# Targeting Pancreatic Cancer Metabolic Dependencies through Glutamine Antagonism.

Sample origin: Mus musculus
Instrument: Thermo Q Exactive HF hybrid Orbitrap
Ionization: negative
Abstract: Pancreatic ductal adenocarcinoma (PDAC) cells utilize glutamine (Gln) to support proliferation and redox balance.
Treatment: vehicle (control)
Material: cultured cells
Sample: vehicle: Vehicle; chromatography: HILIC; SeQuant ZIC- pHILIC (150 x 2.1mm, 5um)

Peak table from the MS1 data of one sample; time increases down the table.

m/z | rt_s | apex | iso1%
170.0198 | 1434 | 2.7e4 | -
166.0156 | 1434 | 2.6e4 | -
304.9000 | 1435 | 3.8e4 | -
172.9988 | 1435 | 3.5e4 | -
167.0567 | 1435 | 3.5e4 | -
166.0927 | 1435 | 2.9e4 | -
165.0187 | 1437 | 2.9e4 | -
121.9553 | 1437 | 2.8e4 | -
167.0569 | 1442 | 3.0e4 | -
89.0416 | 1444 | 1.1e5 | -
121.9567 | 1444 | 2.7e4 | -
370.8716 | 1446 | 3.6e4 | -
94.9626 | 1448 | 1.0e5 | -
350.8691 | 1448 | 3.0e4 | -
114.9350 | 1449 | 1.6e5 | -
121.9555 | 1452 | 2.8e4 | -
157.1228 | 1452 | 2.8e4 | -
91.0365 | 1455 | 6.2e4 | -
436.8430 | 1455 | 2.7e4 | -
114.9349 | 1456 | 1.6e5 | -
121.9567 | 1456 | 2.9e4 | -
106.0397 | 1457 | 4.9e4 | -
376.8638 | 1457 | 3.3e4 | -
396.8599 | 1460 | 3.3e4 | -
120.9710 | 1460 | 2.8e4 | -
125.8986 | 1463 | 1.3e5 | -
162.9209 | 1465 | 8.4e4 | -
94.9629 | 1466 | 6.3e4 | -
116.9330 | 1469 | 5.2e4 | -
127.8959 | 1469 | 3.0e4 | -
196.8660 | 1470 | 8.7e4 | -
121.9811 | 1470 | 3.3e4 | -
206.0460 | 1472 | 4.7e4 | -
91.0362 | 1473 | 7.0e4 | -
78.0389 | 1475 | 1.8e5 | -
121.9097 | 1475 | 8.3e4 | -
190.9537 | 1475 | 7.8e4 | -
91.0053 | 1475 | 7.7e4 | -
224.9145 | 1475 | 6.3e4 | -
208.9533 | 1475 | 5.9e4 | -
140.9463 | 1477 | 1.8e5 | -
121.9361 | 1477 | 1.6e5 | -
78.0651 | 1477 | 1.5e5 | -
78.0533 | 1477 | 1.5e5 | -
78.0480 | 1477 | 7.7e4 | -
162.4681 | 1479 | 1.4e5 | -
163.4520 | 1479 | 1.2e5 | -
78.0758 | 1479 | 1.1e5 | -
229.7528 | 1479 | 1.0e5 | -
78.0553 | 1479 | 1.0e5 | -
121.9630 | 1479 | 1.0e5 | -
228.1140 | 1479 | 9.6e4 | -
121.9520 | 1479 | 6.4e4 | -
78.0431 | 1479 | 6.1e4 | -
80.0233 | 1479 | 4.2e4 | -
508.8340 | 1481 | 1.9e5 | -
121.9109 | 1481 | 1.5e5 | -
686.2746 | 1481 | 1.3e5 | 70
378.8848 | 1481 | 1.3e5 | -
719.7609 | 1481 | 1.3e5 | -
206.8949 | 1481 | 1.0e5 | -
121.9884 | 1481 | 9.6e4 | -
78.0172 | 1481 | 9.4e4 | -
121.9265 | 1481 | 9.1e4 | -
78.0681 | 1481 | 8.0e4 | -
216.8103 | 1481 | 7.9e4 | -
336.3498 | 1481 | 7.7e4 | -
202.8991 | 1481 | 7.3e4 | -
121.9829 | 1481 | 7.2e4 | -
93.7625 | 1481 | 7.0e4 | -
286.8898 | 1481 | 6.8e4 | -
612.5179 | 1481 | 6.4e4 | -
102.9884 | 1481 | 6.2e4 | -
162.8847 | 1481 | 6.0e4 | -
333.4506 | 1481 | 5.6e4 | -
163.0339 | 1481 | 5.5e4 | -
104.9336 | 1481 | 3.9e4 | -
100.0001 | 1483 | 1.9e5 | -
487.8306 | 1483 | 1.8e5 | -
78.0580 | 1483 | 1.7e5 | -
121.9691 | 1483 | 1.7e5 | -
78.0749 | 1483 | 1.6e5 | -
78.0298 | 1483 | 1.5e5 | -
121.9126 | 1483 | 1.4e5 | -
121.9660 | 1483 | 1.2e5 | -
78.0565 | 1483 | 1.2e5 | -
78.0558 | 1483 | 1.1e5 | -
78.0702 | 1483 | 1.1e5 | -
166.9959 | 1483 | 1.0e5 | -
162.5077 | 1483 | 8.0e4 | -
520.8449 | 1483 | 7.9e4 | -
78.0179 | 1483 | 7.3e4 | -
296.9186 | 1483 | 7.0e4 | -
78.0976 | 1483 | 6.8e4 | -
78.0857 | 1483 | 6.3e4 | -
122.0447 | 1483 | 5.4e4 | -
78.0288 | 1485 | 1.8e5 | -
580.3122 | 1485 | 1.8e5 | 71
758.7506 | 1485 | 1.7e5 | -
122.0002 | 1485 | 1.7e5 | -
